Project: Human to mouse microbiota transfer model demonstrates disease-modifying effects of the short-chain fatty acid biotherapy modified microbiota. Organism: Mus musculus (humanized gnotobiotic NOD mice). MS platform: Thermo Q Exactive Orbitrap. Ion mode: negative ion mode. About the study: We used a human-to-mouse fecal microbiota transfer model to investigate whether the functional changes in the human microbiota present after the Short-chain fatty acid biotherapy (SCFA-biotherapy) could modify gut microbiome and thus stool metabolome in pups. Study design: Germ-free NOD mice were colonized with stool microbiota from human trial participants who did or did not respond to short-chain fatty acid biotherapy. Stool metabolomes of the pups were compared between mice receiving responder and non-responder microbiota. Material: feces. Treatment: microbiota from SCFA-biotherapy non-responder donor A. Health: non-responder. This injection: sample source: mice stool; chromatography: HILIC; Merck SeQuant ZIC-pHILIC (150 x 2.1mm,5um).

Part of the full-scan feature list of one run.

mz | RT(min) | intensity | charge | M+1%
190.094 | 13.04 | 8.7e5 | - | -
197.045 | 13.04 | 6.1e5 | - | -
308.013 | 13.04 | 4.8e5 | - | -
167.997 | 13.04 | 3.0e5 | - | -
328.134 | 13.04 | 2.7e5 | - | -
345.109 | 13.04 | 2.6e5 | - | -
151.061 | 13.05 | 1.4e6 | - | -
239.056 | 13.05 | 1.3e6 | - | -
267.072 | 13.05 | 1.1e6 | - | -
145.062 | 13.05 | 8.5e5 | - | -
144.066 | 13.05 | 8.0e5 | - | -
469.168 | 13.05 | 6.0e5 | - | -
419.145 | 13.05 | 3.4e5 | - | -
483.182 | 13.05 | 3.2e5 | - | -
350.109 | 13.05 | 2.4e5 | - | -
327.156 | 13.05 | 2.3e5 | - | -
242.067 | 13.07 | 8.3e5 | - | -
318.067 | 13.07 | 3.9e5 | - | -
432.150 | 13.07 | 3.1e5 | - | -
258.108 | 13.08 | 9.2e5 | - | -
202.083 | 13.08 | 5.2e5 | - | -
343.031 | 13.08 | 4.1e5 | - | -
159.066 | 13.08 | 4.0e5 | - | -
229.083 | 13.08 | 4.0e5 | - | -
204.051 | 13.10 | 6.1e5 | - | -
258.073 | 13.10 | 3.2e5 | - | -
448.145 | 13.10 | 2.4e5 | - | -
212.076 | 13.10 | 2.3e5 | - | -
450.125 | 13.11 | 3.6e5 | - | -
230.114 | 13.11 | 3.0e5 | - | -
256.119 | 13.11 | 2.7e5 | - | -
223.022 | 13.11 | 2.6e5 | - | -
245.114 | 13.13 | 1.1e6 | - | -
296.087 | 13.13 | 9.6e5 | - | -
182.997 | 13.13 | 7.9e5 | - | -
300.072 | 13.13 | 4.1e5 | - | -
362.109 | 13.14 | 2.7e5 | - | -
211.028 | 13.14 | 2.6e5 | - | -
279.135 | 13.14 | 2.3e5 | - | -
312.095 | 13.16 | 2.5e6 | 1 | 13
201.040 | 13.16 | 1.6e6 | - | -
411.058 | 13.16 | 6.3e5 | - | -
275.109 | 13.16 | 6.0e5 | - | -
429.146 | 13.17 | 4.6e5 | - | -
180.981 | 13.19 | 1.1e6 | - | -
164.039 | 13.19 | 8.7e5 | - | -
313.096 | 13.19 | 4.0e5 | - | -
403.103 | 13.19 | 3.5e5 | - | -
279.072 | 13.19 | 3.3e5 | - | -
173.093 | 13.21 | 6.6e5 | - | -
94.980 | 13.22 | 2.1e6 | - | -
234.062 | 13.22 | 3.1e5 | - | -
210.044 | 13.24 | 1.3e6 | - | -
209.045 | 13.24 | 8.2e5 | - | -
272.173 | 13.24 | 6.2e5 | - | -
256.094 | 13.25 | 6.0e5 | - | -
256.059 | 13.25 | 4.0e5 | - | -
361.073 | 13.25 | 2.6e5 | - | -
165.054 | 13.25 | 2.5e5 | - | -
397.161 | 13.25 | 2.4e5 | - | -
377.108 | 13.27 | 4.5e5 | - | -
311.100 | 13.27 | 4.3e5 | - | -
318.131 | 13.28 | 1.9e6 | - | -
428.142 | 13.28 | 1.4e6 | - | -
202.072 | 13.28 | 1.4e6 | - | -
156.943 | 13.28 | 9.3e5 | - | -
244.046 | 13.28 | 6.9e5 | - | -
314.144 | 13.30 | 6.2e5 | - | -
593.149 | 13.30 | 5.1e5 | 1 | 33
378.166 | 13.30 | 3.0e5 | - | -
344.098 | 13.30 | 2.4e5 | - | -
232.082 | 13.31 | 1.3e6 | 1 | 14
335.123 | 13.31 | 5.1e5 | - | -
343.102 | 13.31 | 5.0e5 | - | -
221.012 | 13.31 | 4.9e5 | - | -
352.125 | 13.31 | 4.5e5 | - | -
305.106 | 13.31 | 3.5e5 | - | -
461.151 | 13.31 | 2.3e5 | - | -
321.082 | 13.33 | 6.0e5 | - | -
399.152 | 13.33 | 3.0e5 | - | -
115.004 | 13.34 | 5.6e5 | - | -
299.136 | 13.34 | 4.0e5 | - | -
203.067 | 13.36 | 1.9e6 | - | -
244.167 | 13.36 | 1.5e6 | 1 | 12
340.114 | 13.36 | 2.8e5 | - | -
489.146 | 13.36 | 2.8e5 | - | -
319.134 | 13.36 | 2.8e5 | - | -
174.077 | 13.37 | 1.2e6 | - | -
330.081 | 13.39 | 7.1e5 | - | -
87.009 | 13.39 | 3.6e5 | - | -
225.060 | 13.39 | 3.1e5 | - | -
192.088 | 13.39 | 2.3e5 | - | -
189.077 | 13.40 | 5.1e5 | - | -
279.096 | 13.40 | 4.3e5 | - | -
264.055 | 13.40 | 2.5e5 | - | -
295.104 | 13.42 | 2.4e6 | - | -
427.128 | 13.42 | 8.8e5 | - | -
345.142 | 13.42 | 2.7e5 | - | -
224.056 | 13.43 | 2.1e6 | - | -
345.080 | 13.43 | 6.9e5 | - | -
282.110 | 13.43 | 2.5e5 | - | -
418.147 | 13.45 | 1.2e6 | - | -
448.108 | 13.45 | 7.4e5 | - | -
713.473 | 13.45 | 4.1e5 | - | -
331.081 | 13.45 | 3.8e5 | - | -
205.083 | 13.45 | 3.3e5 | - | -
194.082 | 13.45 | 3.2e5 | - | -
405.048 | 13.45 | 3.2e5 | - | -
368.045 | 13.45 | 3.2e5 | - | -
327.117 | 13.45 | 3.0e5 | - | -
207.030 | 13.45 | 2.4e5 | - | -
250.038 | 13.45 | 2.4e5 | - | -
364.049 | 13.46 | 8.2e5 | - | -
233.103 | 13.46 | 4.6e5 | - | -
317.085 | 13.46 | 3.8e5 | - | -
324.131 | 13.46 | 3.7e5 | - | -
137.987 | 13.46 | 3.0e5 | - | -
175.072 | 13.46 | 3.0e5 | - | -
236.057 | 13.46 | 2.3e5 | - | -
334.078 | 13.48 | 1.4e6 | 1 | 18
238.072 | 13.48 | 1.4e6 | - | -
224.021 | 13.48 | 3.2e5 | - | -
355.150 | 13.49 | 4.3e5 | - | -
740.493 | 13.49 | 2.9e5 | - | -
266.069 | 13.49 | 2.3e5 | - | -
274.056 | 13.51 | 5.2e5 | - | -
373.208 | 13.51 | 3.3e5 | - | -
351.039 | 13.51 | 3.0e5 | - | -
163.025 | 13.53 | 9.1e5 | - | -
293.100 | 13.53 | 8.4e5 | 1 | 17
226.083 | 13.53 | 8.0e5 | - | -
366.046 | 13.53 | 4.8e5 | - | -
441.258 | 13.53 | 4.5e5 | - | -
310.115 | 13.53 | 2.9e5 | - | -
331.199 | 13.53 | 2.6e5 | - | -
248.065 | 13.53 | 2.3e5 | - | -
187.061 | 13.54 | 1.4e6 | - | -
217.018 | 13.54 | 2.8e5 | - | -
273.145 | 13.56 | 6.2e5 | - | -
359.075 | 13.56 | 5.2e5 | - | -
285.128 | 13.56 | 4.1e5 | - | -
191.067 | 13.56 | 4.0e5 | - | -
243.062 | 13.57 | 7.3e5 | - | -
195.008 | 13.57 | 4.6e5 | - | -
306.107 | 13.57 | 3.8e5 | - | -
338.110 | 13.57 | 2.7e5 | - | -
297.107 | 13.59 | 6.3e5 | - | -
271.130 | 13.59 | 4.3e5 | - | -
304.066 | 13.59 | 3.4e5 | - | -
318.065 | 13.59 | 3.1e5 | - | -
221.067 | 13.60 | 2.5e6 | - | -
302.136 | 13.60 | 1.8e6 | 1 | 15
440.255 | 13.60 | 1.3e6 | - | -
414.141 | 13.60 | 5.4e5 | 1 | 40
359.194 | 13.60 | 4.5e5 | - | -
264.072 | 13.60 | 4.1e5 | - | -
377.121 | 13.60 | 3.7e5 | - | -
283.104 | 13.60 | 3.4e5 | - | -
252.062 | 13.62 | 4.9e5 | - | -
431.166 | 13.62 | 3.4e5 | - | -
358.209 | 13.62 | 3.2e5 | - | -
162.077 | 13.62 | 2.6e5 | - | -
362.132 | 13.63 | 8.3e5 | 1 | 18
102.056 | 13.63 | 8.2e5 | - | -
375.140 | 13.63 | 4.1e5 | - | -
363.167 | 13.65 | 1.5e6 | 1 | 24
264.109 | 13.65 | 8.4e5 | - | -
241.131 | 13.65 | 4.5e5 | - | -
363.092 | 13.65 | 2.5e5 | - | -
389.054 | 13.65 | 2.3e5 | - | -
301.104 | 13.68 | 1.9e6 | 1 | 13
212.056 | 13.68 | 1.3e6 | 1 | 11
175.044 | 13.68 | 6.1e5 | - | -
303.061 | 13.69 | 1.4e6 | - | -
358.055 | 13.69 | 3.3e5 | - | -
272.089 | 13.71 | 1.0e6 | - | -
238.083 | 13.71 | 5.4e5 | - | -
94.029 | 13.71 | 3.1e5 | - | -
456.173 | 13.71 | 2.7e5 | - | -
151.027 | 13.71 | 2.7e5 | - | -
212.067 | 13.71 | 2.4e5 | - | -
122.072 | 13.72 | 2.5e6 | 1 | 8
166.062 | 13.72 | 1.8e6 | 1 | 9
281.125 | 13.72 | 8.6e5 | - | -
188.044 | 13.72 | 8.1e5 | - | -
286.106 | 13.72 | 7.9e5 | - | -
160.061 | 13.72 | 7.0e5 | - | -
154.018 | 13.72 | 4.3e5 | - | -
182.057 | 13.72 | 2.6e5 | - | -
148.061 | 13.75 | 3.3e5 | - | -
409.135 | 13.77 | 7.4e5 | - | -
346.055 | 13.77 | 6.2e5 | - | -
197.012 | 13.77 | 4.3e5 | - | -
219.087 | 13.77 | 3.3e5 | - | -
223.082 | 13.77 | 3.2e5 | - | -
225.040 | 13.77 | 2.6e5 | - | -
191.020 | 13.78 | 1.6e6 | - | -
296.076 | 13.78 | 5.6e5 | - | -
205.035 | 13.80 | 1.5e6 | - | -
335.057 | 13.80 | 4.5e5 | - | -
